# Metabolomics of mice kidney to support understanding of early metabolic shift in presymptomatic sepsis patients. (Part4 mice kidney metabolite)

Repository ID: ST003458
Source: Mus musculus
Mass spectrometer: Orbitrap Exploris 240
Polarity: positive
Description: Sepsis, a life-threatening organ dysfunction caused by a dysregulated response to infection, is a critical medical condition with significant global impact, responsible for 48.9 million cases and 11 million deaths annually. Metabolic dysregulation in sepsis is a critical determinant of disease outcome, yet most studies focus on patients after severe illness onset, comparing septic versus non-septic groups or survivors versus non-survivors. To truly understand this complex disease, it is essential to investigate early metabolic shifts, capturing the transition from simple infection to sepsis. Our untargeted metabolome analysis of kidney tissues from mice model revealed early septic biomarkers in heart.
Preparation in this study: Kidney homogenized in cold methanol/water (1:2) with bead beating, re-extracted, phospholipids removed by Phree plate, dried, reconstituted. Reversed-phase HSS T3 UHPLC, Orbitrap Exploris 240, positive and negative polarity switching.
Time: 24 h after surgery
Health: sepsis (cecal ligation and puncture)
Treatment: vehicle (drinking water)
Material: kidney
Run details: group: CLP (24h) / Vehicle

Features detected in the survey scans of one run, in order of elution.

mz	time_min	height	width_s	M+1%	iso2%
265.122	6.21	1.2e6	3	-	-
401.203	6.21	1.2e6	3	-	-
515.580	6.21	1.2e6	3	74	-
704.822	6.21	1.2e6	3	62	-
261.144	6.21	1.2e6	3	-	-
720.791	6.21	7.5e5	3	-	-
735.403	6.21	7.1e5	3	-	-
583.641	6.21	6.3e5	3	90	-
371.229	6.21	6.1e5	3	-	-
391.237	6.21	5.1e5	3	-	-
470.218	6.21	4.9e5	3	-	-
402.235	6.21	4.8e5	3	-	-
580.305	6.21	4.7e5	3	-	-
480.863	6.21	4.3e5	3	-	-
580.332	6.21	3.9e5	3	-	-
171.114	6.21	3.5e5	5	-	-
424.216	6.21	3.4e5	3	-	-
599.390	6.23	2.4e6	3	37	-
233.150	6.23	1.8e6	3	-	-
584.377	6.23	1.8e6	3	31	-
658.313	6.23	1.7e6	3	69	-
316.176	6.23	1.2e6	3	-	-
246.170	6.23	1.1e6	3	-	-
300.701	6.23	1.0e6	3	-	-
292.692	6.23	9.8e5	2	-	-
339.164	6.23	7.4e5	3	-	-
534.290	6.23	7.1e5	3	94	-
360.217	6.23	7.0e5	3	-	-
472.240	6.23	6.9e5	3	-	-
317.182	6.23	6.4e5	3	-	-
843.142	6.23	6.3e5	3	153	-
472.324	6.23	5.2e5	4	-	-
83.049	6.23	4.9e5	4	-	-
800.931	6.23	4.4e5	3	-	-
619.828	6.23	3.9e5	3	-	-
115.075	6.23	3.8e5	3	-	-
445.511	6.23	3.8e5	3	-	-
618.856	6.23	3.6e5	3	-	-
380.732	6.23	3.5e5	3	-	-
621.766	6.23	3.4e5	3	89	-
647.397	6.24	2.6e6	3	104	-
509.793	6.24	2.5e6	3	57	-
389.239	6.24	2.2e6	3	-	-
411.222	6.24	1.6e6	3	-	-
439.211	6.24	1.1e6	3	80	-
308.197	6.24	1.0e6	3	-	-
549.986	6.24	8.8e5	3	79	-
632.859	6.24	6.9e5	3	-	-
635.367	6.24	6.7e5	3	79	-
632.608	6.24	5.9e5	3	96	-
456.268	6.24	4.2e5	3	-	-
338.171	6.24	3.7e5	3	-	-
520.785	6.24	3.5e5	3	-	-
500.356	6.25	2.5e6	3	27	-
324.156	6.25	1.8e6	3	-	-
415.261	6.25	1.3e6	3	39	-
147.076	6.25	1.1e6	3	-	-
290.171	6.25	9.0e5	3	-	-
387.297	6.25	8.8e5	3	-	-
346.137	6.25	8.7e5	3	-	-
312.153	6.25	8.7e5	3	-	-
250.681	6.25	7.6e5	3	-	-
360.202	6.25	7.0e5	3	-	-
288.155	6.25	6.8e5	3	-	-
310.137	6.25	6.3e5	3	-	-
576.829	6.25	5.9e5	3	43	-
673.425	6.25	5.5e5	3	-	-
434.207	6.25	5.3e5	3	-	-
738.428	6.25	4.8e5	2	-	-
331.198	6.25	3.7e5	3	-	-
314.208	6.26	1.8e6	3	-	-
614.797	6.26	1.6e6	3	85	-
410.200	6.26	1.5e6	3	63	-
580.807	6.26	1.5e6	3	68	-
602.315	6.26	5.8e5	3	-	-
332.182	6.26	5.3e5	5	-	-
700.405	6.26	4.9e5	3	-	-
693.076	6.26	4.6e5	3	-	-
754.424	6.26	3.9e5	3	-	-
688.070	6.26	3.9e5	3	112	-
348.213	6.26	3.8e5	3	-	-
285.124	6.26	3.6e5	3	-	-
343.198	6.26	3.3e5	3	-	-
604.831	6.27	2.7e6	3	75	-
523.293	6.27	2.5e6	3	55	-
296.158	6.27	2.3e6	3	-	-
185.128	6.27	2.0e6	3	-	-
508.272	6.27	1.9e6	3	85	-
239.137	6.27	1.6e6	3	-	-
413.201	6.27	1.5e6	3	-	-
391.219	6.27	1.1e6	3	28	-
761.905	6.27	9.4e5	3	37	-
515.794	6.27	6.3e5	3	52	-
530.294	6.27	5.2e5	3	-	-
681.353	6.27	4.3e5	3	-	-
607.274	6.27	4.0e5	3	-	-
157.134	6.27	3.7e5	2	-	-
282.143	6.27	3.6e5	6	-	-
579.324	6.27	3.3e5	3	-	-
520.252	6.28	1.8e6	3	77	-
202.107	6.28	1.1e6	3	-	-
779.874	6.28	1.1e6	3	79	-
484.259	6.28	9.5e5	3	83	-
634.342	6.28	5.8e5	3	-	-
422.222	6.28	4.1e5	3	-	-
209.138	6.28	4.0e5	3	-	-
762.092	6.28	3.9e5	3	-	-
281.113	6.29	2.3e6	3	-	-
216.123	6.29	2.1e6	3	-	-
553.277	6.29	1.7e6	4	97	-
362.218	6.29	1.0e6	3	-	-
632.307	6.29	9.2e5	3	71	-
320.164	6.29	8.0e5	3	-	-
438.714	6.29	6.8e5	3	-	-
359.229	6.29	6.5e5	3	-	-
581.989	6.29	6.4e5	3	110	-
297.144	6.29	6.0e5	4	-	-
555.314	6.29	4.3e5	3	-	-
451.266	6.29	4.3e5	5	-	-
502.324	6.29	3.6e5	3	-	-
715.729	6.29	3.3e5	3	-	-
560.666	6.29	3.2e5	3	-	-
757.420	6.29	3.1e5	3	-	-
293.150	6.30	2.4e6	3	-	-
625.003	6.30	1.7e6	3	107	-
403.219	6.30	1.3e6	3	17	-
606.323	6.30	1.3e6	2	71	-
483.620	6.30	1.0e6	3	79	-
829.410	6.30	9.4e5	3	85	-
316.187	6.30	8.6e5	3	-	-
761.364	6.30	8.5e5	3	75	-
304.187	6.30	7.2e5	3	-	-
507.912	6.30	6.9e5	3	58	-
532.292	6.30	5.9e5	4	-	-
326.169	6.30	4.4e5	2	-	-
570.804	6.30	4.3e5	3	-	-
528.292	6.30	4.3e5	3	-	-
576.315	6.30	3.6e5	6	-	-
724.926	6.30	3.5e5	3	-	-
358.207	6.31	2.4e6	3	-	-
481.941	6.31	2.0e6	3	94	-
441.788	6.31	1.8e6	3	50	-
648.682	6.31	1.7e6	3	100	-
527.355	6.31	1.7e6	4	26	-
539.302	6.31	1.7e6	3	78	-
722.408	6.31	1.5e6	3	79	-
160.097	6.31	1.0e6	3	-	-
324.190	6.31	9.6e5	3	-	-
509.298	6.31	9.6e5	3	-	-
430.266	6.31	9.3e5	3	-	-
490.910	6.31	8.5e5	2	77	-
495.755	6.31	7.8e5	3	-	-
492.319	6.31	6.1e5	3	-	-
505.620	6.31	5.9e5	3	-	-
341.181	6.31	5.3e5	3	-	-
386.756	6.31	4.6e5	3	-	-
346.713	6.31	4.2e5	3	-	-
758.426	6.31	3.6e5	3	-	-
558.344	6.31	3.2e5	3	-	-
294.861	6.31	3.1e5	5	-	-
743.456	6.32	2.0e6	3	145	-
700.840	6.32	1.9e6	3	64	-
213.160	6.32	1.3e6	3	-	-
554.313	6.32	1.2e6	3	79	-
132.102	6.32	1.0e6	3	-	-
76.039	6.32	9.6e5	3	-	-
390.212	6.32	8.1e5	3	-	-
185.165	6.32	7.7e5	3	-	-
330.143	6.32	7.5e5	3	-	-
687.033	6.32	7.4e5	3	104	-
269.126	6.32	6.6e5	3	-	-
409.208	6.32	5.5e5	3	-	-
531.314	6.32	5.2e5	3	-	-
477.252	6.32	3.2e5	3	-	-
659.864	6.34	2.7e6	3	-	-
460.313	6.34	2.7e6	3	-	-
300.192	6.34	2.4e6	5	17	-
381.729	6.34	2.0e6	3	-	-
295.165	6.34	1.6e6	3	-	-
878.815	6.34	1.1e6	3	146	-
402.200	6.34	1.0e6	3	-	-
264.181	6.34	7.5e5	3	-	-
660.365	6.34	7.1e5	3	-	-
673.039	6.34	7.0e5	3	114	-
359.265	6.34	6.4e5	4	-	-
642.313	6.34	6.4e5	3	-	-
199.144	6.34	5.6e5	3	-	-
232.168	6.34	5.4e5	3	-	-
289.116	6.34	3.9e5	3	-	-
322.174	6.34	3.8e5	5	-	-
606.791	6.34	3.5e5	3	-	-
259.105	6.35	2.4e6	3	-	-
467.287	6.35	2.2e6	3	48	-
557.948	6.35	1.8e6	3	98	-
898.833	6.35	1.8e6	3	-	-
898.632	6.35	1.6e6	3	-	-
899.033	6.35	1.3e6	3	-	-
898.431	6.35	1.1e6	3	-	-
452.730	6.35	9.9e5	3	58	-
584.300	6.35	8.7e5	3	68	-
593.780	6.35	8.4e5	3	63	-
387.272	6.35	8.0e5	3	-	-
836.919	6.35	6.8e5	3	-	-
671.384	6.35	6.4e5	3	-	-
318.191	6.35	6.2e5	3	-	-
538.284	6.35	5.3e5	3	-	-
729.350	6.35	5.2e5	3	72	-
353.722	6.35	4.8e5	3	-	-
443.883	6.35	4.1e5	3	-	-
633.678	6.35	3.8e5	3	106	-
183.102	6.35	3.1e5	6	-	-
130.159	6.36	2.0e6	3	-	-
360.202	6.36	1.6e6	3	-	-
678.339	6.36	1.3e6	3	-	-
546.268	6.36	1.3e6	3	64	-
292.129	6.36	1.0e6	3	-	-
459.941	6.36	9.5e5	3	68	-
681.373	6.36	7.6e5	3	66	-
132.044	6.36	7.0e5	3	-	-
480.769	6.36	5.8e5	3	-	-
681.122	6.36	5.1e5	3	135	-
694.905	6.36	3.9e5	3	-	-
689.326	6.36	3.9e5	3	-	-
577.259	6.36	3.7e5	3	-	-
327.202	6.37	2.8e6	3	-	-
299.700	6.37	2.7e6	3	36	-
627.590	6.37	2.4e6	3	40	-
441.264	6.37	1.8e6	3	50	-
418.891	6.37	1.6e6	3	57	-
573.814	6.37	1.5e6	3	63	-
482.223	6.37	1.3e6	3	-	-
726.895	6.37	1.3e6	3	77	-
590.334	6.37	9.5e5	3	86	-
561.958	6.37	8.0e5	3	63	-
821.444	6.37	7.3e5	3	98	-
503.325	6.37	6.6e5	3	-	-
467.734	6.37	6.1e5	3	-	-
452.255	6.37	5.7e5	3	-	-
187.108	6.37	4.9e5	3	-	-
395.727	6.37	4.1e5	3	-	-
564.986	6.37	3.5e5	3	-	-
403.200	6.37	3.5e5	3	-	-
737.885	6.37	3.3e5	3	-	-
212.092	6.37	3.3e5	3	-	-
565.305	6.38	2.7e6	3	97	-
691.353	6.38	2.3e6	3	41	-
522.291	6.38	1.8e6	3	108	-
627.340	6.38	1.7e6	3	-	-
500.356	6.38	1.6e6	5	-	-
534.788	6.38	1.5e6	3	-	-
593.317	6.38	1.5e6	3	65	-
373.245	6.38	1.1e6	3	-	-
620.375	6.38	1.0e6	3	-	-
654.786	6.38	1.0e6	3	59	-
507.267	6.38	9.8e5	3	-	-
261.127	6.38	9.0e5	3	-	-
319.140	6.38	9.0e5	2	-	-
287.137	6.38	8.6e5	3	-	-
855.418	6.38	8.1e5	3	-	-
681.837	6.38	8.0e5	3	72	-
855.218	6.38	7.4e5	2	-	-
657.430	6.38	6.8e5	3	-	-
836.117	6.38	6.6e5	3	149	-
712.413	6.38	6.2e5	3	108	-
447.270	6.38	6.2e5	3	-	-
424.482	6.38	5.9e5	3	-	-
492.289	6.38	5.8e5	2	-	-
424.232	6.38	4.9e5	4	-	-
855.818	6.38	4.8e5	2	-	-
395.226	6.38	4.4e5	3	-	-
547.965	6.38	4.1e5	3	138	-
497.235	6.38	3.9e5	3	-	-
483.293	6.39	2.6e6	3	23	-
505.257	6.39	2.4e6	3	91	-
404.193	6.39	1.8e6	3	-	-
272.186	6.39	1.3e6	3	-	-
333.156	6.39	1.2e6	3	-	-
329.150	6.39	1.2e6	3	-	-
505.276	6.39	9.5e5	3	-	-
426.175	6.39	8.4e5	3	-	-
757.383	6.39	7.8e5	3	70	-
537.257	6.39	7.7e5	2	94	-
262.119	6.39	6.8e5	3	-	-
475.278	6.39	6.7e5	3	-	-
724.067	6.39	6.1e5	3	-	-
582.775	6.39	5.9e5	3	89	-
387.224	6.39	5.7e5	3	-	-
253.164	6.39	4.0e5	4	-	-
388.185	6.39	4.0e5	4	-	-
628.693	6.39	3.9e5	3	-	-
475.988	6.40	2.2e6	3	54	-
332.218	6.40	2.1e6	3	-	-
476.239	6.40	2.0e6	3	-	-
366.202	6.40	1.5e6	3	18	-
393.745	6.40	1.3e6	3	-	-
950.970	6.40	1.1e6	3	106	-
354.200	6.40	1.1e6	4	-	-
641.643	6.40	6.1e5	3	119	-
652.288	6.40	5.5e5	3	-	-
70.480	6.40	5.3e5	3	-	-
476.741	6.40	5.2e5	3	-	-
421.281	6.40	4.9e5	5	-	-
756.417	6.40	4.0e5	3	-	-
737.381	6.40	3.9e5	3	57	-
353.735	6.40	3.3e5	3	-	-
720.890	6.41	2.4e6	3	45	-
629.818	6.41	2.1e6	3	-	-
610.636	6.41	2.0e6	3	104	-
720.639	6.41	1.7e6	3	128	-
379.222	6.41	1.5e6	3	-	-
295.129	6.41	1.4e6	3	-	-
500.783	6.41	9.8e5	3	-	-
711.873	6.41	7.5e5	3	-	-
576.827	6.41	7.4e5	3	-	-
627.320	6.41	6.8e5	3	106	-
675.026	6.41	6.1e5	3	117	-
524.264	6.41	4.1e5	3	145	-
621.333	6.41	3.7e5	5	-	-
306.145	6.42	1.6e6	3	-	-
660.332	6.42	1.4e6	3	60	-
490.287	6.42	1.4e6	3	-	-
620.892	6.42	5.7e5	3	-	-
621.143	6.42	5.4e5	3	-	-
676.010	6.42	5.1e5	3	-	-
336.192	6.42	4.3e5	4	-	-
402.233	6.43	2.2e6	3	-	-
324.189	6.43	1.8e6	5	19	-
579.293	6.43	1.1e6	3	-	-
581.626	6.43	9.8e5	3	-	-
543.387	6.43	6.0e5	3	-	-
626.344	6.43	5.6e5	7	-	-
407.229	6.43	5.6e5	3	-	-
497.740	6.43	3.9e5	2	-	-
552.811	6.43	3.5e5	3	-	-
504.510	6.45	2.7e6	3	33	-
638.987	6.45	2.7e6	3	103	-
632.011	6.45	2.5e6	3	101	-
504.260	6.45	2.5e6	5	91	-
525.636	6.45	2.4e6	3	84	-
780.947	6.45	2.3e6	3	77	-
423.253	6.45	2.0e6	3	49	-
701.912	6.45	1.1e6	3	92	-
704.688	6.45	9.8e5	3	140	-
346.216	6.45	9.7e5	3	-	-
736.075	6.45	7.5e5	3	106	-
787.951	6.45	7.4e5	3	116	-
474.260	6.45	6.6e5	3	-	-
805.474	6.45	6.2e5	3	85	-
479.492	6.45	5.3e5	3	-	-
479.743	6.45	5.2e5	3	-	-
617.886	6.45	4.7e5	3	-	-
786.395	6.45	3.4e5	5	-	-
417.268	6.45	3.2e5	3	-	-
798.410	6.45	3.1e5	4	-	-
281.150	6.46	2.4e6	3	-	-
213.160	6.46	1.7e6	5	12	-
360.202	6.46	1.4e6	5	-	-
778.937	6.46	1.3e6	3	88	-
564.343	6.46	1.2e6	3	125	-
519.628	6.46	1.1e6	3	-	-
657.632	6.46	9.9e5	3	65	-
530.273	6.46	9.2e5	3	113	-
794.909	6.46	7.9e5	3	-	-
198.112	6.46	5.7e5	4	-	-
724.133	6.46	5.3e5	3	-	-
742.648	6.46	4.6e5	4	-	-
686.390	6.46	4.2e5	3	-	-
202.078	6.47	2.4e6	7	-	-
596.584	6.47	1.6e6	3	-	-
272.089	6.47	1.5e6	3	-	-
620.315	6.47	1.5e6	3	-	-
596.834	6.47	1.4e6	2	43	-
678.110	6.47	1.1e6	3	-	-
749.039	6.47	9.6e5	3	119	-
203.086	6.47	7.7e5	6	-	-
620.649	6.47	7.7e5	3	-	-
316.223	6.47	7.5e5	3	-	-
687.378	6.47	7.0e5	3	-	-
391.238	6.47	5.8e5	3	-	-
802.436	6.47	5.7e5	3	-	-
458.587	6.47	5.1e5	3	80	-
705.834	6.47	4.8e5	3	-	-
756.947	6.47	3.9e5	3	-	-
545.292	6.47	3.8e5	4	-	-
389.588	6.47	3.4e5	4	-	-
733.902	6.48	2.5e6	3	83	-
784.084	6.48	2.0e6	3	125	-
850.432	6.48	1.5e6	3	79	-
324.156	6.48	1.3e6	3	-	-
818.790	6.48	1.1e6	3	127	-
514.371	6.48	8.2e5	3	-	-
583.378	6.48	6.6e5	4	66	-
678.360	6.48	6.5e5	3	-	-
477.271	6.48	6.0e5	3	-	-
658.824	6.48	5.9e5	3	-	-
744.892	6.48	5.4e5	3	-	-
676.305	6.48	4.6e5	5	-	-
805.163	6.48	4.2e5	3	-	-
676.682	6.49	2.3e6	3	98	-
573.817	6.49	1.7e6	3	69	-
